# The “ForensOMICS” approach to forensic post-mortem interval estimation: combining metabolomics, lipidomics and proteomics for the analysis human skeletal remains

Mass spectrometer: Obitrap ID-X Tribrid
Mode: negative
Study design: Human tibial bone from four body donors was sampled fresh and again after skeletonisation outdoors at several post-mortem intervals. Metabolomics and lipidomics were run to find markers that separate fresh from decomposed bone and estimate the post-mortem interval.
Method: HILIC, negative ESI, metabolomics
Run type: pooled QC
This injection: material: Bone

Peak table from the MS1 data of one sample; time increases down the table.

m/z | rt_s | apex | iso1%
730.328 | 296 | 5.1e4 | -
1103.697 | 297 | 9.3e4 | -
1093.668 | 298 | 2.1e5 | 94
792.605 | 298 | 6.4e4 | -
1191.658 | 298 | 5.2e4 | 61
797.600 | 299 | 5.0e4 | -
1077.681 | 299 | 1.8e5 | 65
653.506 | 299 | 1.3e5 | 49
1070.654 | 299 | 9.4e4 | 36
1063.645 | 299 | 8.3e4 | 70
1104.700 | 299 | 6.6e4 | 45
643.476 | 300 | 5.9e4 | 42
1069.653 | 301 | 1.9e5 | -
765.582 | 301 | 9.8e4 | 50
719.484 | 301 | 7.7e4 | 40
791.601 | 301 | 1.3e5 | -
761.544 | 301 | 5.9e4 | 39
609.450 | 302 | 6.8e4 | 35
411.382 | 302 | 4.9e4 | -
553.481 | 303 | 8.2e4 | 35
996.699 | 303 | 5.3e4 | -
523.362 | 304 | 1.1e5 | 39
684.337 | 304 | 5.9e4 | -
821.611 | 304 | 2.2e5 | 65
707.484 | 304 | 4.7e4 | 34
549.450 | 304 | 4.6e4 | 40
1022.717 | 306 | 6.3e4 | -
819.543 | 307 | 1.4e5 | 47
865.532 | 307 | 1.5e5 | 65
790.566 | 307 | 6.7e4 | 41
1006.723 | 307 | 6.1e4 | -
1141.668 | 307 | 5.2e4 | 103
770.544 | 308 | 1.4e5 | -
647.484 | 308 | 9.7e4 | 50
1125.680 | 308 | 8.6e4 | -
621.471 | 308 | 6.5e4 | -
1151.695 | 308 | 4.8e4 | 72
893.552 | 309 | 5.2e4 | -
1115.652 | 309 | 1.1e5 | 72
945.198 | 311 | 1.7e5 | 64
